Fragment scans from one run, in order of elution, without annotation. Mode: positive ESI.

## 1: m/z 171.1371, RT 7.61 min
88.0784[8]
129.9601[60]
130.9715[82]
171.1384[100]

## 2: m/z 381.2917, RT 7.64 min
97.0858[18]
165.0129[45]
167.1593[24]
228.9955[34]
235.9981[35]
266.9650[33]
314.9988[28]
335.1888[41]
337.2138[41]
339.2595[31]
340.0040[21]
341.2085[22]
351.0112[28]
365.0092[44]
374.7449[14]
379.2812[36]
379.3253[54]
381.2962[100]

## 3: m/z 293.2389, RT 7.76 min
114.0960[13]
127.8928[10]
136.9220[10]
140.1093[10]
142.1351[13]
146.1196[10]
158.1209[10]
160.1345[100]
161.1378[10]
168.8641[4]
172.8854[11]
216.9800[10]
273.2142[9]
274.2315[18]
293.2425[48]

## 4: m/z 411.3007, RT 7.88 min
103.0545[52]
241.9870[80]
258.1496[58]
259.0263[70]
270.9819[62]
315.0124[46]
322.3370[55]
322.9947[74]
326.8830[62]
335.1992[59]
344.0367[22]
348.8925[36]
355.2248[55]
358.9512[57]
364.9136[90]
365.9635[41]
366.0282[26]
366.8967[35]
376.6960[28]
377.7588[39]
394.4003[100]
408.2225[42]

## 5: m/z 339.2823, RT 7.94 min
109.0996[4]
137.0057[2]
165.1916[5]
178.9313[2]
203.9958[3]
207.2171[8]
233.9297[6]
238.1362[5]
254.0417[3]
270.9787[5]
283.0833[5]
287.1961[4]
297.2544[5]
297.8585[5]
304.9195[6]
314.6841[6]
327.1349[6]
327.4013[3]
327.9019[5]
335.6948[4]
337.0985[9]
339.2869[100]

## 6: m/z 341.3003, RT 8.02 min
135.0057[30]
202.9887[32]
252.9906[27]
289.2442[43]
298.0895[29]
328.2021[24]
339.2196[24]
339.2898[55]
341.3006[100]

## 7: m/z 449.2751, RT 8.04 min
111.9344[17]
145.9468[18]
173.1292[16]
307.0054[18]
310.9649[20]
311.1334[18]
334.9416[14]
337.2508[12]
358.0217[15]
371.1716[19]
381.2953[100]
382.3031[13]
383.1512[14]
403.2616[20]
406.2120[16]
425.1861[13]
429.3651[18]
446.2605[12]
447.1858[12]
447.2216[17]
447.3213[15]
447.3638[13]

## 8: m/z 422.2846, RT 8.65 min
109.0007[86]
119.0877[58]
127.0826[57]
193.9828[37]
203.1740[62]
203.8439[64]
204.9079[37]
267.9658[57]
270.9780[56]
288.9242[53]
314.9937[100]
328.2686[58]
329.2427[62]
353.2651[60]
357.1392[47]
359.2142[61]
363.2914[36]
407.3980[47]
419.1615[58]
419.2772[58]
419.3408[57]
420.2777[60]

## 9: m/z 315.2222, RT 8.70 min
120.1519[6]
135.0111[7]
146.1327[7]
184.0286[5]
184.1150[7]
185.8905[5]
193.9745[7]
196.0336[9]
202.1599[6]
208.0273[6]
212.0880[5]
243.8499[4]
257.2764[5]
270.2803[8]
275.9993[5]
277.2470[4]
296.1223[7]
308.1481[5]
313.0403[5]
313.2095[10]
313.3835[7]
315.2261[100]

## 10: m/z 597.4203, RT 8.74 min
156.0767[46]
158.0368[30]
169.0539[52]
201.1057[38]
248.9565[32]
250.7304[32]
302.8611[44]
339.1183[37]
339.1550[31]
395.1287[32]
451.3719[49]
451.4138[37]
458.9708[33]
468.1736[38]
483.0802[33]
484.8970[31]
536.2012[31]
541.5920[36]
554.8987[37]
579.6084[33]
585.5353[40]
595.3773[100]

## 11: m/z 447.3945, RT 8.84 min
117.0934[37]
127.1501[26]
141.1671[17]
155.1804[17]
175.1357[41]
195.1361[19]
197.2281[49]
198.2318[21]
242.9241[32]
243.9456[17]
251.1872[18]
254.8462[21]
255.2702[78]
283.1787[22]
313.3062[100]
315.0177[17]
371.3391[20]
371.3626[20]
372.3619[18]
381.3042[18]
415.4290[18]
427.2289[20]

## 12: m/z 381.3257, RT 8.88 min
135.0039[49]
158.9662[64]
174.8858[46]
227.2865[9]
242.9262[63]
243.9458[56]
247.0168[84]
257.1675[59]
271.2819[43]
297.0609[60]
312.2271[66]
312.8603[53]
315.0016[100]
320.2098[27]
356.2255[59]
369.1400[16]
375.9188[40]
379.1898[53]
379.2170[47]

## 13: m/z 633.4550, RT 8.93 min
90.9897[31]
171.0652[37]
200.1364[23]
226.9529[48]
244.1824[23]
294.9353[24]
301.2292[25]
362.9247[100]
381.2974[24]
409.9283[25]
420.2787[22]
430.9279[34]
460.8662[23]
494.9442[23]
497.9325[23]
498.9499[26]
507.3233[25]
548.3611[24]
569.3230[27]
629.9615[24]
630.3886[38]
631.4336[37]

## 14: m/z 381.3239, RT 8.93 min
135.0134[79]
135.1128[53]
175.9561[60]
180.9775[94]
190.0097[61]
226.9509[55]
270.9776[52]
295.2019[65]
301.9722[53]
312.9030[48]
315.0013[69]
315.1033[69]
318.2407[74]
328.2614[74]
328.9937[63]
331.2100[71]
338.3680[100]
339.1555[55]
342.2739[74]
376.8768[45]
379.1891[73]
379.3532[68]

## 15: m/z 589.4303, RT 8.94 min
158.9664[93]
173.0777[64]
226.9453[64]
252.8748[79]
295.1951[57]
313.3079[69]
387.1482[56]
398.9277[61]
414.3802[53]
430.9273[93]
450.9767[51]
475.2621[61]
490.0732[57]
503.3243[50]
555.8093[100]
586.0129[79]
586.3605[69]
586.6440[61]
586.8802[74]
586.9815[66]
587.4088[56]
587.5527[60]

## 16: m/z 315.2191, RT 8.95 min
80.9321[55]
129.0505[55]
159.0841[64]
168.1832[100]
172.9806[74]
175.9612[89]
179.9321[87]
207.2300[64]
224.0164[72]
231.2153[66]
231.9603[89]
263.9060[55]
274.9684[72]
312.7336[94]
313.2095[79]

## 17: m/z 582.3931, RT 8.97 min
135.0015[12]
158.9710[15]
176.0771[14]
309.9875[14]
406.9503[13]
446.8715[13]
447.8985[21]
458.3609[17]
469.8754[13]
469.9401[15]
512.9717[15]
515.0063[12]
516.8912[13]
518.8338[13]
534.2395[13]
537.9254[18]
572.7297[13]
579.3555[12]
580.1781[23]
580.3795[13]
580.8755[18]
582.4001[100]

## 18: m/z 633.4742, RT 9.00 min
111.0458[19]
127.1495[20]
158.9668[22]
187.0998[53]
188.1021[29]
197.2284[20]
226.9479[23]
255.2701[33]
255.9972[20]
294.9491[23]
313.3133[18]
314.3468[23]
315.0033[46]
331.7922[18]
352.3296[19]
362.9267[31]
363.9353[18]
451.8781[18]
500.8836[20]
629.9527[20]
630.5264[18]
633.4698[100]

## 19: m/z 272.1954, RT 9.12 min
135.0032[100]
135.1239[16]
153.0902[27]
171.0359[30]
209.0668[35]
213.0998[26]
213.1521[42]
226.8542[10]
231.0937[13]
270.3186[31]

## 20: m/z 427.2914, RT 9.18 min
96.8939[44]
121.1063[48]
201.0315[58]
224.9188[49]
226.9492[100]
231.0873[49]
251.9787[56]
288.9186[49]
294.9412[53]
306.2039[48]
329.2266[56]
334.2390[62]
356.9305[56]
357.1750[61]
362.9254[87]
380.4261[46]
387.1070[56]
411.4505[65]
420.9171[48]
425.1490[53]
425.2348[53]
425.2868[57]

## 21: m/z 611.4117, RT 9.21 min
84.0986[47]
128.9599[35]
135.0069[32]
188.0885[29]
226.9567[37]
268.9661[37]
270.9753[73]
301.1731[31]
334.9533[31]
349.2922[33]
404.9205[38]
405.9323[37]
437.8730[29]
465.2068[32]
472.8978[42]
474.9456[100]
542.3417[30]
576.8945[35]
600.4249[32]
603.8234[37]
609.3883[54]
609.4499[32]

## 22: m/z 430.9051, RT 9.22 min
90.9819[20]
135.0061[14]
158.9649[19]
164.1380[19]
210.9790[23]
215.0594[20]
215.0886[20]
226.9541[85]
227.9587[20]
255.0845[26]
294.9463[36]
296.9473[22]
311.2956[32]
359.1266[19]
360.9957[18]
362.9257[100]
363.1843[24]
387.1667[17]
414.0186[16]
425.3102[17]
428.2989[19]
429.3191[45]

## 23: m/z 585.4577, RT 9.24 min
87.1010[56]
132.9951[60]
135.0106[48]
226.9561[64]
228.9540[73]
247.1039[65]
250.0813[47]
255.1002[58]
255.2352[62]
268.9561[51]
283.2621[49]
310.9198[53]
315.0062[100]
363.1688[62]
380.9629[55]
397.2905[48]
483.1798[48]
483.2148[55]
565.5418[48]
569.1772[53]
576.4879[51]
582.5140[66]

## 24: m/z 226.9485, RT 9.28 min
90.9686[27]
146.1010[25]
158.9649[100]
164.9343[12]
169.0769[23]
183.0952[20]
184.9551[21]
186.0310[23]
196.8529[19]
198.1169[22]
209.1117[22]
210.8228[12]
214.0246[18]

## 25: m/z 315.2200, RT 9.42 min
121.0760[37]
134.9991[31]
155.9522[37]
171.8386[36]
179.8438[37]
184.8902[12]
197.9489[34]
232.2479[23]
237.1345[18]
246.0697[20]
256.9247[32]
263.1820[17]
268.2649[27]
277.2230[30]
284.8856[36]
313.2086[100]

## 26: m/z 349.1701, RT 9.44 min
137.1369[73]
142.1285[53]
144.1020[85]
160.1372[73]
175.0383[57]
188.9492[25]
197.0624[10]
214.0072[73]
261.7217[10]
295.7107[78]
303.7270[100]
306.0028[35]
307.2575[55]
307.3618[55]
331.1330[45]
347.0533[73]
347.1279[70]
347.1645[47]

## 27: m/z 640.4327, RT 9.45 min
78.8741[7]
120.9861[7]
144.1711[8]
226.9576[8]
255.2305[9]
270.9814[8]
283.2652[14]
284.2663[13]
311.3011[29]
312.2922[7]
345.0097[7]
371.1837[9]
437.2275[8]
482.2661[8]
507.8640[9]
574.9123[10]
594.6458[8]
606.8976[11]
614.4014[9]
637.5897[9]
638.6108[21]
640.4410[100]

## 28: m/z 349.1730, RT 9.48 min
117.9716[73]
142.1261[96]
205.1837[46]
218.1702[83]
218.9609[94]
252.7569[100]
256.7365[90]
290.9394[73]
309.2765[63]
347.0976[71]
347.1407[77]

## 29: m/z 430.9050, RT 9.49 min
138.1196[5]
141.0157[12]
226.9521[100]
227.2411[8]
227.9526[17]
229.8341[13]
252.8708[14]
268.9659[12]
294.9514[17]
319.1633[15]
326.2230[12]
347.7170[8]
362.8732[6]
362.9278[27]
363.0779[4]
386.8729[9]
415.9926[10]
428.2328[17]
428.3194[14]
429.1721[13]
429.2457[16]
429.3160[24]

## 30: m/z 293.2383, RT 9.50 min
103.0187[8]
112.0778[11]
131.1087[9]
140.1152[12]
142.1254[24]
158.9620[32]
160.1069[12]
160.1359[100]
161.1408[13]
161.9781[7]
207.0892[11]
217.1245[11]
226.9516[11]
226.9802[11]
238.1252[10]
244.1568[18]
264.0219[8]
273.1791[7]
273.2220[30]
274.2161[12]
276.9116[7]
291.2993[7]

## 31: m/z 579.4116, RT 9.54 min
135.0083[91]
137.0483[43]
141.0299[40]
164.9231[94]
218.9344[58]
256.0610[41]
270.9734[43]
309.9892[53]
375.0545[39]
379.9104[40]
399.2922[43]
447.9091[44]
510.1135[54]
537.2698[44]
554.7291[43]
562.3618[43]
564.4920[39]
576.3909[46]
576.8752[100]
577.2794[39]
577.3140[40]
577.3604[39]

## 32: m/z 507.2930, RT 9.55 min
163.8703[66]
173.0981[69]
220.9293[54]
226.9522[72]
243.9486[57]
256.2744[49]
309.9943[77]
330.0186[52]
331.9953[57]
355.9471[69]
371.1455[62]
372.1736[60]
391.9266[49]
437.2361[100]
449.8628[66]
465.2796[55]
477.2192[49]
504.2984[75]
504.8405[63]
505.1280[65]
505.2890[66]
505.3400[88]

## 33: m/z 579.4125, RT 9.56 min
164.9193[33]
226.9542[19]
242.9268[20]
259.9505[17]
287.9633[18]
289.9251[16]
310.0053[26]
310.9897[14]
312.8876[13]
328.9707[19]
376.9872[17]
379.9088[18]
398.9618[14]
444.0064[24]
447.9060[15]
448.3441[15]
525.2936[15]
575.8760[22]
576.8793[14]
577.3478[17]
577.8452[19]
579.4187[100]

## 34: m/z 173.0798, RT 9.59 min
91.9046[6]
107.9682[5]
132.8779[4]
133.0753[6]
147.0837[3]
148.9818[6]
158.9556[4]
160.8781[10]
171.0618[6]
173.0801[100]

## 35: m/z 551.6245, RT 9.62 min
135.0036[48]
262.9817[38]
289.1228[38]
298.3477[48]
331.7558[40]
355.9055[39]
356.2810[44]
409.2704[39]
415.9721[36]
418.9604[36]
430.9200[50]
465.2621[45]
487.5593[36]
489.8644[42]
503.2443[48]
518.3709[42]
534.4319[38]
548.6102[44]
548.8298[38]
549.2587[43]
549.6234[70]
551.6317[100]

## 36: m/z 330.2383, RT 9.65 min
135.0058[29]
173.0508[41]
174.0574[15]
174.0968[31]
197.9682[33]
198.1278[23]
207.9633[26]
232.7573[27]
240.8656[12]
254.0427[4]
259.9441[36]
262.9331[30]
266.2508[19]
289.1497[25]
291.1971[24]
313.2748[29]
320.3549[12]
327.2333[26]
330.2404[100]

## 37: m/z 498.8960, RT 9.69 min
129.9923[40]
158.9623[27]
226.9530[80]
273.1034[25]
288.9232[22]
323.2036[25]
351.1353[21]
361.0105[27]
362.9244[100]
364.9267[26]
388.8518[23]
430.9136[36]
446.3705[27]
456.8960[29]
458.9448[24]
463.3070[31]
468.2888[27]
479.2729[24]
490.9529[22]
495.5713[21]
495.8371[21]
497.3178[23]

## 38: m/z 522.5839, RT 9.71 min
136.0809[52]
226.9471[50]
227.0820[39]
270.3188[100]
277.9521[57]
296.3370[39]
297.3381[51]
298.3519[70]
314.9997[39]
337.2038[43]
383.9662[42]
388.8636[46]
439.1227[45]
449.2128[60]
453.1690[38]
487.1595[46]
489.3008[48]
498.4903[40]
516.5150[38]
519.3364[38]
519.7899[45]
520.6024[70]

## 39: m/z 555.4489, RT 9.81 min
134.0229[19]
135.0119[21]
135.9279[13]
156.0790[17]
251.0895[13]
270.9802[27]
304.0983[12]
352.8941[14]
354.8968[13]
361.1357[10]
400.9363[11]
418.9569[13]
422.0049[13]
469.2027[22]
484.9578[13]
488.6545[11]
489.3410[12]
499.3398[10]
510.9005[11]
518.8474[14]
552.3847[13]
555.4551[100]

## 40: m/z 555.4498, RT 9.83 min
205.0727[12]
233.1283[14]
242.9335[13]
273.1630[14]
282.9679[12]
284.9597[11]
332.9426[15]
350.0255[13]
351.0538[15]
354.9345[11]
398.1364[12]
423.0154[11]
491.1697[12]
537.6025[16]
552.3307[12]
552.3591[21]
552.4074[15]
552.6258[18]
553.2747[14]
553.3245[14]
553.8795[13]
555.4573[100]

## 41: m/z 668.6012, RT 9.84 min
137.0438[12]
220.9413[11]
226.8875[13]
226.9500[29]
264.9639[11]
283.2610[63]
284.2688[11]
284.3286[11]
311.2934[100]
312.2951[14]
313.3002[11]
313.3249[11]
341.9566[12]
362.9292[19]
396.2882[15]
430.9137[15]
458.9449[13]
466.8739[13]
631.9871[11]
648.0256[14]
665.9329[12]
666.3232[13]

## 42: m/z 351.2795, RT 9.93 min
123.1473[16]
146.8307[12]
192.1492[15]
216.9252[10]
218.1757[43]
241.9821[3]
264.2031[10]
281.9343[10]
307.2676[20]
320.7545[4]
321.7567[12]
337.9279[2]
338.1292[12]
349.1856[100]
349.2261[13]

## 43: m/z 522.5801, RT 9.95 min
173.1870[51]
197.9207[47]
217.1009[40]
226.9522[42]
269.3054[34]
270.3133[98]
271.3206[44]
288.9197[36]
296.3267[58]
298.2893[62]
298.3452[100]
299.3436[45]
375.0195[40]
412.9055[40]
423.2317[35]
437.2482[38]
443.8725[38]
454.2329[39]
457.3512[45]
476.9233[33]
489.7939[31]
520.4979[35]

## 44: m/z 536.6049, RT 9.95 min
129.9878[15]
132.9882[17]
135.0059[15]
184.8900[15]
218.9196[14]
226.9507[36]
241.0789[12]
265.9629[15]
266.9690[12]
270.9799[19]
282.3151[12]
284.3391[17]
298.3386[16]
330.1087[17]
397.9729[14]
447.1780[13]
469.3228[23]
523.2891[16]
533.2458[13]
533.3652[14]
534.5976[18]
536.6106[100]

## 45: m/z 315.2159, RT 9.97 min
113.8457[81]
115.9531[45]
127.9720[74]
135.0013[74]
153.0139[45]
174.1494[71]
180.8377[67]
184.8928[100]
225.1521[57]
233.8547[74]
245.0592[76]
247.0163[57]
249.8107[71]
268.2973[81]
271.8257[67]
286.8604[50]
291.1803[34]
312.1913[34]
313.1307[83]
313.2088[66]

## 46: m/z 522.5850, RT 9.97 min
102.9863[37]
184.0063[37]
192.0470[44]
265.0575[43]
268.9626[32]
270.3131[100]
271.3244[51]
298.3433[92]
299.9309[35]
300.8104[38]
304.8897[32]
316.0071[41]
338.9674[32]
344.8693[37]
378.2984[39]
386.1295[39]
461.2790[33]
465.3867[53]
474.9308[47]
481.3881[47]
485.8780[34]
490.2742[52]

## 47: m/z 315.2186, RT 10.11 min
96.9881[67]
120.0054[82]
193.1296[87]
214.9164[71]
229.0354[91]
236.9659[73]
243.0450[69]
248.8273[100]
249.9240[56]
253.9066[62]
276.1108[71]
312.3707[80]
313.2099[89]

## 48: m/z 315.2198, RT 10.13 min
97.9921[61]
105.1196[94]
109.1085[72]
120.0098[79]
150.0160[34]
198.0076[66]
210.9268[40]
214.9601[63]
215.0447[82]
227.0132[78]
230.9880[58]
231.9022[64]
235.0461[63]
244.1288[91]
245.0562[78]
256.8640[52]
270.9079[54]
273.0541[45]
313.1746[75]
313.2044[100]
313.3210[45]
313.3633[55]

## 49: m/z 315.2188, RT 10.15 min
96.0839[4]
120.0021[6]
170.9329[5]
184.9749[6]
185.0425[7]
208.1997[7]
224.2193[4]
227.0469[7]
230.8254[5]
241.1013[5]
248.0362[4]
249.9624[5]
250.8567[6]
272.0823[5]
275.2160[7]
276.0518[4]
278.1254[5]
291.9590[4]
299.2564[6]
313.2375[7]
313.3848[4]
315.2232[100]

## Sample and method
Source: Homo sapiens
MS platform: maXis
Sample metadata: extract: ethanol-water (1:1); method: electrospray ionization (positive), C18 reverse phase, maXis Impact; material: skin swab; clinical group: healthy
Data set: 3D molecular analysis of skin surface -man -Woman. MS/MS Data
